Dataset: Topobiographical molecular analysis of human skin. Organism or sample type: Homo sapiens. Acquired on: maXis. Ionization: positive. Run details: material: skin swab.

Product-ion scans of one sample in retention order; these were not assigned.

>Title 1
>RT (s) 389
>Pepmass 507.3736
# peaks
[507.3670,100], [498.8549,57], [501.3308,20], [499.3581,20], [501.8280,16],
[133.0851,13], [414.7682,13], [505.8646,11], [500.3672,10], [499.8619,9],
[177.1096,7], [406.7552,6], [502.3308,6], [265.1586,6], [257.2520,5],
[406.2479,5], [339.7061,5], [298.1679,5], [415.2679,5], [213.2306,4],
[309.1885,4], [336.2594,4]
//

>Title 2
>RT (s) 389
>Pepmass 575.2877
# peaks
[575.2834,100], [163.0795,14], [105.0319,12], [149.0600,10], [265.1023,7],
[573.2711,7], [151.0325,6], [472.3344,6], [496.4202,6], [155.1020,6],
[231.0871,5], [363.2409,5], [548.1991,5], [573.4006,5], [221.1443,5],
[456.3294,5], [535.1965,5], [571.8409,5], [156.0721,5], [243.1412,5],
[432.2105,5], [459.2816,5]
//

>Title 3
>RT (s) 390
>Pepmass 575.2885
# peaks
[575.2820,100], [163.0758,9], [573.4117,9], [455.3331,7], [149.0601,6],
[555.4385,5], [265.0996,5], [427.2937,4], [411.3231,4], [573.2659,4],
[195.0600,4], [266.1150,4], [274.1335,4], [495.3315,4], [105.0345,4],
[124.0762,4], [149.0906,4], [411.2263,4], [542.7385,4], [152.0131,4],
[244.1291,3], [351.2203,3]
//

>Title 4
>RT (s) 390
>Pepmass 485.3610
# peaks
[476.8436,100], [477.3413,58], [392.7516,32], [384.2346,29], [482.4036,29],
[133.0849,29], [479.3166,28], [483.8541,28], [465.3784,26], [478.3596,21],
[483.4084,20], [177.1102,17], [483.3515,17], [466.3835,15], [395.2236,15],
[483.3027,14], [188.1041,13], [232.1300,13], [401.1729,13], [456.5078,13],
[317.6995,12], [415.2963,12]
//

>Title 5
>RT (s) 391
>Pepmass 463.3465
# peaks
[454.8282,100], [463.3406,75], [455.3275,47], [457.3070,30], [133.0874,20],
[457.8070,18], [461.8394,14], [362.7212,13], [455.8329,12], [370.7316,12],
[102.0690,11], [456.3321,11], [335.7528,10], [301.2765,9], [373.2192,8],
[243.1529,8], [177.1122,8], [257.2500,8], [289.1652,8], [445.3328,8],
[446.8191,8], [461.2778,7]
//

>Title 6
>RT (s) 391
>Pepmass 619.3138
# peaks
[619.3099,100], [499.3572,13], [177.1093,5], [617.4178,5], [617.1771,5],
[500.3573,4], [133.0872,3], [455.3266,3], [515.3616,3], [287.1442,2],
[337.1074,2], [281.1165,2], [309.1313,2], [617.3581,2], [615.4716,2],
[617.5001,2], [91.0604,2], [149.0202,2], [501.3709,2], [599.4896,2],
[232.1297,2], [402.7075,2]
//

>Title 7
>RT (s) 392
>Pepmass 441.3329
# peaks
[432.8140,100], [435.2924,53], [435.7958,38], [441.3268,31], [433.3144,23],
[351.1994,16], [177.1100,14], [340.2101,13], [348.7194,12], [415.2644,10],
[421.3515,10], [276.1518,9], [301.2718,9], [133.0877,9], [433.8134,9],
[436.2969,9], [438.3734,8], [274.1763,8], [315.1764,7], [439.2449,7],
[254.1443,7], [318.1909,7]
//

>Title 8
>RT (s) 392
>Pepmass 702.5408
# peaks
[702.5332,100], [686.5048,13], [365.1341,12], [685.5036,12], [133.0880,8],
[700.5156,7], [670.4265,6], [124.0860,5], [445.1356,5], [375.2596,5],
[619.3235,5], [93.0768,5], [122.1042,5], [215.1073,5], [227.0490,5],
[251.0993,5], [315.1216,5], [601.3262,5], [619.8369,5], [164.0756,4],
[259.1524,4], [309.1887,4]
//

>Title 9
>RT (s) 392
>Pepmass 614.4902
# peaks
[614.4827,100], [597.4548,35], [315.2870,19], [612.4835,15], [189.0478,15],
[221.1383,15], [595.4255,15], [499.3589,13], [403.7575,11], [126.0684,11],
[415.2487,11], [491.3835,11], [133.0827,10], [598.4663,10], [320.7653,9],
[100.9952,9], [233.0672,9], [337.0997,9], [359.3259,9], [525.3533,9],
[207.0573,8], [533.3585,8]
//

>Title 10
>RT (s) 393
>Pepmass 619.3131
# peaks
[619.3080,100], [499.3626,8], [142.9385,6], [616.4921,5], [309.1216,5],
[617.4243,4], [539.4157,4], [501.3674,3], [239.0836,3], [177.1128,3],
[265.1023,3], [617.2978,3], [265.1268,3], [319.2250,3], [331.1820,3],
[210.1125,2], [131.0069,2], [500.3649,2], [267.1442,2], [616.9165,2],
[261.1245,2], [283.1102,2]
//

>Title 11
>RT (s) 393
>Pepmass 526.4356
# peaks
[509.4033,100], [133.0858,36], [327.2021,32], [507.3655,18], [510.4076,14],
[494.3277,13], [328.2099,12], [328.6758,12], [177.1144,11], [228.1438,11],
[245.1351,11], [283.1728,11], [508.3708,11], [428.2929,11], [511.4084,11],
[185.1193,10], [224.0572,10], [265.1666,10], [271.2640,10], [199.1217,9],
[273.2390,9], [337.2742,9]
//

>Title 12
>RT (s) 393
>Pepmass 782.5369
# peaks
[782.5334,100], [778.5787,9], [780.5591,7], [779.5916,6], [330.2817,5],
[779.9501,5], [177.1116,5], [274.0052,5], [302.9212,5], [449.3571,5],
[780.6221,5], [123.0750,4], [361.9122,4], [453.3233,4], [611.5640,4],
[91.0548,4], [117.0885,4], [255.2053,4], [261.1213,4], [513.3333,4],
[227.1329,4], [398.1126,4]
//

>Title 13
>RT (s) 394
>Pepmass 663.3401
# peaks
[663.3352,100], [543.3890,16], [365.1345,7], [544.3949,6], [239.0877,5],
[283.1180,4], [337.0972,3], [660.5231,3], [142.9390,3], [659.5173,2],
[563.4189,2], [243.1193,2], [545.4019,2], [265.1049,2], [195.0653,2],
[353.2166,2], [363.2509,2], [473.3462,2], [660.7631,2], [178.1072,2],
[287.1590,2], [303.1358,2]
//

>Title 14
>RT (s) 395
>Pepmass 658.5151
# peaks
[658.5108,100], [641.4843,26], [642.4854,6], [177.1120,5], [561.3972,5],
[271.2610,4], [315.2926,4], [543.3978,4], [265.1655,3], [133.0856,3],
[562.4059,3], [459.2751,3], [643.4981,2], [316.2839,2], [415.2641,2],
[553.4253,2], [309.1808,2], [221.1388,2], [327.1960,2], [103.0435,2],
[488.7210,2], [189.0433,2]
//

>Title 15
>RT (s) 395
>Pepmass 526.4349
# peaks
[526.4301,100], [509.4027,87], [327.2025,32], [221.1388,30], [177.1134,29],
[133.0848,28], [510.4091,23], [199.1245,21], [239.1436,19], [265.1661,19],
[511.4239,18], [315.2867,16], [309.1902,14], [328.2001,14], [166.0901,13],
[494.3131,13], [271.2613,13], [178.1138,12], [508.4010,11], [183.2106,10],
[124.0829,9], [125.0881,9]
//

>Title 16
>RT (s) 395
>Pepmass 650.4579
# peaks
[650.4523,100], [337.0990,12], [646.4940,9], [254.1392,6], [647.5106,5],
[648.5079,5], [232.1281,4], [167.0842,4], [365.1372,4], [199.1245,4],
[295.1753,3], [346.7894,3], [463.2443,3], [628.3851,3], [648.9395,3],
[321.2392,3], [481.2558,3], [293.1396,3], [529.3576,3], [538.8226,3],
[560.8446,3], [647.4007,3]
//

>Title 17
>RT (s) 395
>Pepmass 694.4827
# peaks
[694.4844,100], [600.4621,34], [365.1379,21], [133.0862,15], [607.8723,14],
[690.4946,14], [178.1185,13], [367.9854,13], [692.4922,11], [199.1245,11],
[215.1577,11], [221.1384,11], [584.4174,11], [691.9750,11], [159.1171,10],
[353.1868,10], [368.1379,10], [382.2111,10], [593.3477,10], [127.1467,10],
[444.1003,10], [540.4391,10]
//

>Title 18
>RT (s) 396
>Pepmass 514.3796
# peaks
[512.4133,100], [514.3793,32], [495.3884,24], [505.8609,18], [133.0852,10],
[506.3708,9], [506.8611,7], [496.3940,6], [508.3413,6], [497.3850,5],
[177.1126,5], [327.2033,5], [415.2631,5], [417.2417,4], [414.7573,4],
[102.0679,4], [505.7714,3], [508.8408,3], [406.7435,3], [271.2610,3],
[509.3430,3], [511.2141,3]
//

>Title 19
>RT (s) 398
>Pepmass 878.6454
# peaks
[878.6406,100], [781.5276,21], [782.5288,9], [861.6106,8], [862.6159,5],
[783.5405,3], [778.5779,3], [863.6061,3], [133.0883,3], [777.5710,3],
[763.5173,3], [835.7109,3], [863.6447,3], [224.0723,2], [667.3217,2],
[861.2555,2], [147.0827,2], [227.2351,2], [237.1502,2], [571.3370,2],
[149.0277,2], [177.1133,2]
//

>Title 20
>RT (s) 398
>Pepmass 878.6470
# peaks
[878.6438,100], [781.5306,17], [782.5264,11], [861.6087,9], [133.0881,4],
[117.0912,3], [433.2656,3], [640.6854,3], [726.6354,3], [287.1760,3],
[193.0859,3], [414.2170,3], [177.1123,2], [244.1759,2], [441.2644,2],
[513.3517,2], [624.3301,2], [183.2119,2], [391.3504,2], [779.6042,2],
[862.6134,2], [222.1479,2]
//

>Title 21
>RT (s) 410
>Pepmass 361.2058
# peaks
[163.0746,100], [281.2453,24], [105.0328,18], [164.0770,16], [277.2169,8],
[155.0383,8], [243.8964,7], [162.9419,6], [195.1218,6]
//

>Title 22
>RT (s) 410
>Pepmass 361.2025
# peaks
[163.0757,100], [105.0342,34], [164.0780,25], [281.2441,14], [282.2479,9],
[221.1207,6], [170.2005,6], [338.2311,6], [312.3046,6], [359.2389,5],
[315.1817,5], [91.0548,5], [133.0996,5], [151.0953,5], [246.0871,5],
[278.0848,5], [283.2441,5]
//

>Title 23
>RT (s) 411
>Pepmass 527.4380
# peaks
[509.4026,100], [327.2019,95], [527.4347,28], [510.4089,28], [133.0864,26],
[221.1377,20], [328.2039,17], [177.1113,14], [315.2873,7], [511.4110,7],
[183.2103,6], [329.2035,6], [265.1622,5], [271.2630,5], [178.1160,5],
[283.1717,5], [239.1461,5], [465.3726,4], [316.2914,4], [127.1505,4],
[512.4152,3], [165.0499,3]
//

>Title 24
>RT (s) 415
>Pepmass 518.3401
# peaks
[421.3522,100], [422.3553,35], [438.3751,21], [439.3841,21], [239.1491,19],
[177.0911,17], [423.3584,14], [133.0882,13], [515.3780,10], [287.1625,10],
[153.0986,10], [493.8286,10], [105.0316,9], [233.1698,8], [206.0089,8],
[221.1347,8], [179.0937,8], [189.0899,8], [203.9963,8], [227.1990,8],
[325.1352,8], [193.0665,7]
//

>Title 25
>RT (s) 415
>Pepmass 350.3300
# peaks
[151.0959,100], [333.3009,16], [334.3033,12], [152.1016,8], [271.2643,8],
[134.0868,7], [113.1311,7], [107.0680,6], [112.9945,6], [133.0864,5],
[331.2634,5], [113.9772,5], [233.1471,5], [308.2423,5], [135.1165,5],
[335.2978,5], [348.2785,5], [272.2574,5], [332.2576,5], [348.2461,4],
[183.2134,4]
//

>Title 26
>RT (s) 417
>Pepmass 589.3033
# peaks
[589.2994,100], [469.3434,9], [510.4355,6], [239.0906,6], [485.3431,6],
[546.3583,6], [470.3639,5], [509.3471,4], [569.3674,4], [142.9388,4],
[333.2332,4], [380.2989,4], [144.9445,3], [342.6921,3], [365.2295,3],
[371.2996,3], [139.1137,3], [537.3517,3], [540.0142,3], [551.8132,3],
[233.0894,3], [237.1286,3]
//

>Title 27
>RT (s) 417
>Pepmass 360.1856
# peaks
[163.0753,100], [105.0330,58], [164.0748,10], [196.1006,8], [246.9862,8],
[109.1007,7], [226.0587,7], [151.9764,7], [141.9656,6], [284.2188,6],
[303.2225,6], [145.9660,6], [163.1424,6], [229.2263,6], [252.8795,6],
[283.2141,6], [357.2636,4]
//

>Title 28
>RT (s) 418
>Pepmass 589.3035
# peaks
[589.2983,100], [469.3493,7], [142.9384,6], [569.3791,3], [485.3403,3],
[470.3474,3], [510.4363,3], [113.9782,2], [282.1317,2], [239.0907,2],
[509.3372,2], [287.1447,2], [551.3520,2], [337.1012,2], [546.3522,2],
[195.0603,2], [339.2226,2], [265.1021,1], [509.3792,1], [221.0779,1],
[283.1122,1], [371.3019,1]
//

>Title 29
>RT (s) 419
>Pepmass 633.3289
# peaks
[633.3263,100], [513.3754,22], [631.2385,9], [630.2384,6], [142.9367,6],
[514.3789,5], [553.3650,4], [287.1455,4], [239.0772,4], [243.1179,4],
[554.3707,4], [630.3254,3], [198.8889,3], [333.2409,3], [397.8073,3],
[378.2698,3], [387.2471,3], [469.3430,3], [124.0829,3], [199.1189,3],
[228.1138,3], [281.0966,3]
//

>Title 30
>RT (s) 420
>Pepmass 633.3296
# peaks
[633.3239,100], [513.3758,26], [630.2375,13], [631.4594,10], [514.3872,10],
[631.4290,9], [554.4348,8], [177.1104,8], [553.4334,7], [622.9412,7],
[287.1523,6], [188.0998,6], [199.1226,6], [625.4084,6], [629.2479,6],
[631.2404,5], [553.3640,5], [623.4338,5], [265.1657,5], [285.2771,5],
[133.0843,4], [284.7384,4]
//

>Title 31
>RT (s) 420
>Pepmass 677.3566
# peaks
[677.3505,100], [365.1325,26], [557.4014,21], [675.4739,14], [337.1018,14],
[239.0844,12], [366.1418,10], [558.4048,9], [666.9565,9], [338.1141,8],
[629.4073,7], [667.9581,7], [177.0508,7], [493.3425,6], [315.1252,6],
[487.3156,6], [675.3972,6], [497.3471,5], [283.1095,5], [514.3812,5],
[125.0948,5], [288.1585,5]
//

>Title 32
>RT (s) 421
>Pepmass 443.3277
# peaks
[443.3329,100], [425.3316,4], [409.1971,3], [309.1435,3], [188.1287,3],
[189.1281,3], [337.2702,3], [396.0882,3], [219.0266,3], [275.2342,3],
[309.0176,3], [358.8325,3]
//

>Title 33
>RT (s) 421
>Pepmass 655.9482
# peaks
[575.4156,100], [653.4608,46], [576.4147,43], [653.9695,25], [366.1280,18],
[577.4222,18], [177.1090,13], [311.2621,12], [337.1092,12], [115.0878,10],
[516.8123,10], [130.0551,9], [654.4006,9], [312.3081,8], [339.1239,8],
[365.1331,8], [419.2278,8], [117.0929,8], [127.1445,8], [131.0706,8],
[311.3461,8], [532.3935,8]
//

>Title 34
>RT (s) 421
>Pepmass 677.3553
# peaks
[677.3541,100], [365.1346,24], [557.3990,17], [558.4070,16], [337.1028,12],
[366.1413,10], [239.0845,8], [287.1463,7], [377.2647,5], [237.0573,5],
[626.9128,5], [675.4191,4], [243.1022,4], [266.1153,4], [673.4898,4],
[300.1974,4], [573.3868,4], [598.4554,4], [645.4371,4], [187.9434,3],
[289.2180,3], [375.2141,3]
//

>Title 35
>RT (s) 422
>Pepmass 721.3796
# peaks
[721.3784,100], [601.4324,27], [265.1626,8], [239.0837,8], [602.4401,6],
[323.1308,6], [117.0886,5], [267.1541,5], [670.4324,5], [173.1364,5],
[309.1856,5], [598.4831,5], [690.7849,5], [159.1147,5], [161.0794,5],
[195.0663,5], [251.0775,5], [421.1761,5], [237.0736,4], [235.0941,4],
[287.1895,4], [309.1190,4]
//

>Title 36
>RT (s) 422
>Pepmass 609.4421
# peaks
[609.4380,100], [531.3871,23], [532.3869,17], [133.0875,14], [526.4438,11],
[163.0730,11], [563.3551,10], [177.1106,9], [311.2551,8], [527.4240,8],
[144.0794,6], [467.2113,6], [600.9236,6], [102.0671,6], [106.0358,6],
[519.8680,6], [103.0598,5], [146.0910,5], [569.0818,5], [580.1384,5],
[590.3784,5], [117.0908,5]
//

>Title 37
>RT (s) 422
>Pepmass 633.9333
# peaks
[631.9513,100], [631.4561,86], [410.1258,32], [554.4310,28], [553.4325,26],
[311.2614,21], [632.2381,21], [347.8531,16], [631.2335,16], [607.2847,16],
[630.2341,16], [245.1338,14], [622.9103,14], [315.1431,14], [385.0673,14],
[583.9133,14], [617.4590,14], [289.2688,13], [514.3613,13], [555.4950,13],
[620.0406,13], [133.0837,12]
//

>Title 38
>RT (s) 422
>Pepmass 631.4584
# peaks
[629.2369,100], [631.4522,61], [261.1090,21], [628.4658,21], [553.4313,15],
[623.4443,11], [409.1240,11], [195.1246,10], [410.1382,10], [629.4885,10],
[411.1365,9], [115.0794,9], [453.2644,9], [218.0921,8], [507.1922,8],
[177.1726,7], [422.4174,7], [584.3938,7], [594.8602,7], [309.1961,7],
[383.1657,7], [576.0942,7]
//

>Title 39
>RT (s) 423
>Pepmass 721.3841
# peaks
[721.3776,100], [601.4269,45], [602.4299,12], [620.4435,7], [621.4144,5],
[619.4452,5], [133.0867,5], [221.1426,5], [239.0852,5], [642.5225,4],
[309.2695,4], [309.1280,4], [617.4271,4], [635.3423,4], [197.0651,4],
[389.2688,4], [603.4399,4], [285.1413,4], [573.3516,4], [101.0973,4],
[177.1116,4], [199.1274,4]
//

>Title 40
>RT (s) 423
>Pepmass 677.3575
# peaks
[677.3540,100], [365.1344,29], [337.1060,25], [557.4049,17], [195.0663,15],
[675.4625,13], [558.4055,13], [366.1346,10], [597.4638,8], [573.4012,7],
[146.0934,6], [169.9413,6], [239.0860,6], [175.0934,6], [179.0938,6],
[240.0879,6], [398.2042,6], [133.0814,5], [253.0788,5], [321.0898,5],
[618.9074,5], [151.0320,5]
//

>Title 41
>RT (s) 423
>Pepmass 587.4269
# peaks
[587.4237,100], [133.0865,41], [578.9069,23], [579.4191,18], [102.0665,14],
[177.1082,12], [581.3789,12], [377.2099,10], [539.3954,10], [372.9258,10],
[536.3833,9], [123.1170,9], [151.1076,9], [179.1363,9], [219.1209,9],
[275.2179,9], [481.2998,9], [124.0807,8], [579.9175,8], [231.1207,7],
[580.0091,7], [585.3018,7]
//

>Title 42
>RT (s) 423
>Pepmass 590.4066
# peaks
[590.4044,100], [587.9249,65], [588.4291,55], [587.4257,48], [177.1144,20],
[133.0826,17], [377.2113,14], [578.9105,14], [581.3922,12], [588.6116,11],
[579.4222,11], [327.7575,10], [399.2722,9], [144.0794,9], [161.1198,9],
[345.6725,9], [481.8015,9], [541.8419,9], [584.3986,9], [329.3035,8],
[538.8620,8], [569.5467,8]
//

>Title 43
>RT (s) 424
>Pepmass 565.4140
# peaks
[565.4091,100], [556.8981,30], [177.1127,20], [516.8607,16], [557.3990,12],
[559.3842,10], [557.8995,9], [102.0659,9], [458.7843,8], [560.3790,7],
[559.9037,7], [519.3284,6], [563.4015,6], [425.2211,6], [551.3043,6],
[563.1081,6], [384.7396,5], [323.2201,5], [454.9124,5], [443.9372,5],
[554.8791,5], [124.0830,5]
//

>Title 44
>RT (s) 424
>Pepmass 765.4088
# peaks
[765.4061,100], [645.4584,32], [664.4722,14], [646.4539,14], [133.0859,10],
[243.1190,10], [422.2907,10], [685.5062,10], [289.2214,7], [665.4776,7],
[221.1327,7], [315.2188,7], [686.5118,6], [229.1361,6], [272.8450,6],
[287.1438,6], [337.1072,6], [557.3802,6], [633.7096,6], [409.0967,6],
[646.6830,6], [111.0418,5]
//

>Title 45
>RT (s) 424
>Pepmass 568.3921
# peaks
[565.4083,100], [568.3892,88], [566.4172,61], [565.9125,57], [556.8939,33],
[557.8947,31], [557.4087,28], [559.8711,27], [133.0841,20], [559.3817,18],
[519.8326,16], [516.8596,16], [558.4105,14], [265.1723,11], [308.1900,11],
[135.0912,10], [144.0770,10], [177.1144,10], [197.2270,10], [323.8746,10],
[383.0139,10], [442.2674,10]
//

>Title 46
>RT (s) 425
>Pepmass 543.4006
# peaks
[543.3974,100], [534.8856,27], [535.3853,20], [537.3638,12], [535.8939,9],
[537.8698,7], [133.0834,6], [333.1908,6], [177.1178,6], [492.3622,6],
[221.1369,6], [285.7156,5], [494.8415,5], [497.3250,5], [497.8186,5],
[541.8297,4], [529.3328,4], [538.3595,4], [144.0745,3], [349.7652,3],
[498.5007,3], [493.8595,3]
//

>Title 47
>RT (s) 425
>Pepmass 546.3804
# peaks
[546.3748,100], [543.3962,81], [543.8973,60], [534.8838,41], [544.4012,35],
[535.3799,30], [133.0822,20], [177.1155,15], [437.2747,15], [537.3600,14],
[325.2750,13], [537.8639,13], [285.2910,12], [419.2349,11], [538.3558,10],
[416.0344,10], [332.7071,9], [407.2690,9], [539.2014,9], [344.6898,9],
[430.7448,9], [201.1186,8]
//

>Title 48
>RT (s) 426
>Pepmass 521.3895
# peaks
[521.3853,100], [512.8677,40], [513.3738,24], [515.3482,17], [513.8754,16],
[515.8511,14], [514.3805,12], [133.0856,7], [417.2440,7], [289.1631,7],
[155.1026,6], [406.2385,5], [102.0646,5], [177.1157,5], [414.7563,5],
[285.2856,4], [323.2487,4], [394.2996,4], [415.2631,4], [162.9917,4],
[377.2228,4], [327.7611,4]
//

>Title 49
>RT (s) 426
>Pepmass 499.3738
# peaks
[490.8591,100], [499.3729,99], [491.3599,55], [493.3360,24], [133.0860,16],
[327.7588,14], [421.1891,14], [392.7445,13], [375.1983,13], [177.1061,12],
[359.2476,12], [491.8611,11], [497.3589,10], [377.2019,10], [393.7454,10],
[359.3224,9], [493.8341,8], [450.8168,8], [317.7000,8], [448.3802,8],
[102.0681,7], [253.1167,7]
//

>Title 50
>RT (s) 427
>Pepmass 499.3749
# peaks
[499.3717,100], [490.8573,85], [491.3606,38], [493.3344,31], [491.8591,15],
[133.0829,12], [493.8322,11], [492.3714,9], [494.3389,8], [482.3524,7],
[482.8474,6], [392.7430,6], [421.1898,6], [221.1401,5], [177.1109,5],
[102.0659,5], [395.2209,5], [276.1572,5], [329.2962,5], [177.0930,4],
[497.3439,4], [117.0894,4]
//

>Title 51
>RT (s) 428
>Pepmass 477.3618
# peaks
[468.8452,100], [477.3578,71], [469.3474,59], [471.3214,34], [471.8237,29],
[469.8492,14], [373.2118,13], [470.3484,12], [133.0854,12], [177.1126,8],
[221.1333,8], [472.3225,8], [348.7324,8], [472.8189,7], [457.1687,7],
[362.7247,7], [382.2244,5], [437.2451,5], [117.0933,5], [363.2298,5],
[402.3887,5], [404.2973,5]
//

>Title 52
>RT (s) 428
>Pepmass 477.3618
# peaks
[468.8436,100], [477.3565,59], [469.3476,50], [471.3235,34], [469.8480,20],
[471.8210,12], [362.2199,8], [370.7331,8], [460.3321,8], [362.7251,7],
[305.7513,7], [373.2139,6], [177.1099,6], [371.2433,5], [265.1649,5],
[330.2392,5], [327.7607,4], [371.7911,4], [377.2186,4], [472.3261,4],
[243.1515,4], [254.1391,4]
//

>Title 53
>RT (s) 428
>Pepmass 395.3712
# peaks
[131.0845,100], [105.0709,95], [107.0841,90], [95.0862,89], [145.1023,84],
[125.1336,73], [275.2725,55], [255.2141,48], [132.0877,47], [289.2853,47],
[128.0585,44], [159.1156,44], [187.1521,44], [329.3187,44], [186.1350,42],
[207.2090,42], [147.1160,40], [133.1018,39], [143.0810,39], [157.1033,39],
[162.1357,39], [203.1678,39]
//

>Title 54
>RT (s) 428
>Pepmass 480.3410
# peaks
[471.3213,100], [471.8220,91], [469.3486,89], [468.8448,84], [480.3373,71],
[477.3625,63], [477.8572,55], [133.0852,37], [472.3318,29], [469.8457,29],
[478.3675,24], [285.2821,24], [210.1171,18], [373.7258,15], [141.1105,14],
[370.7344,13], [465.3432,12], [221.1383,11], [363.2283,11], [454.1871,11],
[362.7219,10], [284.1313,10]
//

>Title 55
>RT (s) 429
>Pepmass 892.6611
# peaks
[892.6565,100], [876.6146,7], [875.6391,6], [427.2055,4], [599.1683,4],
[182.1181,4], [245.9248,4], [454.3015,3], [473.2855,3], [854.7957,3],
[247.0610,3], [431.2273,3], [564.3245,3], [699.4908,3], [358.8700,3],
[723.4976,3], [889.6189,3], [133.0869,3], [507.3461,3], [881.4779,3],
[565.3404,3], [329.3151,3]
//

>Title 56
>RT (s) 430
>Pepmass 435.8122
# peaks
[427.2953,100], [435.8068,56], [425.3146,45], [417.3349,37], [427.7995,37],
[428.3024,35], [424.8184,34], [329.1882,25], [425.8204,19], [199.1227,19],
[221.1411,19], [188.1069,17], [327.2177,16], [213.1698,15], [133.0843,14],
[354.1486,14], [433.3259,13], [377.2173,13], [428.7977,12], [275.2243,12],
[326.7085,12], [381.3114,12]
//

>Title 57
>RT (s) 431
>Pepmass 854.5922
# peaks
[854.5895,100], [850.6284,15], [851.6401,8], [375.2251,6], [485.2987,6],
[311.1848,6], [291.1653,6], [472.2439,6], [761.5042,6], [150.0170,5],
[205.0340,5], [282.7959,5], [322.3555,5], [133.0856,5], [141.0550,5],
[227.1030,5], [432.2479,5], [838.4711,5], [475.2667,4], [852.6550,4],
[471.2313,4], [340.2258,4]
//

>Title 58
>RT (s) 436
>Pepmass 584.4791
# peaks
[584.4730,100], [567.4460,90], [568.4459,27], [133.0869,21], [177.1102,19],
[329.3011,13], [372.2305,12], [265.1632,11], [233.1774,11], [569.4660,11],
[582.4647,11], [393.0041,10], [340.1096,10], [347.2143,10], [199.0937,9],
[318.1901,9], [578.9225,9], [227.1660,9], [309.1951,9], [513.8112,9],
[139.0598,8], [166.0912,8]
//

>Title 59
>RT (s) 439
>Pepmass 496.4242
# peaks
[479.3933,100], [413.3236,59], [496.4210,46], [414.3267,34], [283.1765,33],
[480.3971,30], [133.0863,20], [177.1131,19], [285.2774,13], [415.3250,11],
[329.3043,9], [284.1782,8], [197.2274,6], [435.3744,5], [141.1651,5],
[286.2852,4], [391.3365,4], [221.1364,4], [481.3975,4], [239.1506,4],
[265.1579,4], [330.3084,4]
//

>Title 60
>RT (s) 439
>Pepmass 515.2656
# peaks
[515.2620,100], [142.9389,7], [436.3914,7], [177.0930,5], [411.3049,5],
[239.1509,5], [513.3533,4], [125.1282,3], [391.2794,3], [500.2466,3],
[365.1381,3], [331.2508,3], [476.1664,3], [157.9081,3], [164.1139,3],
[182.0940,3], [303.2183,3], [368.0998,3], [160.9557,2], [191.0633,2],
[311.9884,2], [496.1860,2]
//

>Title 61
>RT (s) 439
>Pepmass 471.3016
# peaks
[391.3412,100], [195.1233,29], [392.3466,18], [409.1916,15], [133.0875,9],
[285.2749,9], [347.3165,8], [427.1828,8], [151.1148,7], [303.2812,7],
[391.1955,6], [177.1092,6], [109.0728,6], [113.1297,5], [119.0870,5],
[141.1683,5], [393.3492,5], [159.0068,5], [197.2325,5], [203.1849,5],
[107.0700,5], [124.9909,5]
//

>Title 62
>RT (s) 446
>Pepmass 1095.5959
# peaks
[559.2895,100], [1095.5892,35], [560.2924,30], [561.2930,23], [459.3418,9],
[1093.6815,7], [496.7933,7], [264.8940,7], [457.3544,7], [520.1899,6],
[562.3008,6], [640.2427,6], [337.1973,6], [537.3242,6], [786.2098,6],
[440.3382,5], [239.0795,5], [479.3348,4], [439.3286,4]
//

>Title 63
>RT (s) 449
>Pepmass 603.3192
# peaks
[603.3147,100], [524.4487,11], [365.1414,8], [483.3670,8], [142.9418,6],
[499.3584,5], [484.3698,5], [439.3265,4], [423.4638,4], [122.0581,4],
[134.0854,4], [113.0599,4], [329.2311,4], [515.2631,4], [338.3883,3],
[354.2599,3], [523.4247,3], [525.4681,3], [302.6929,3], [220.9463,3],
[224.1019,3], [544.0826,3]
//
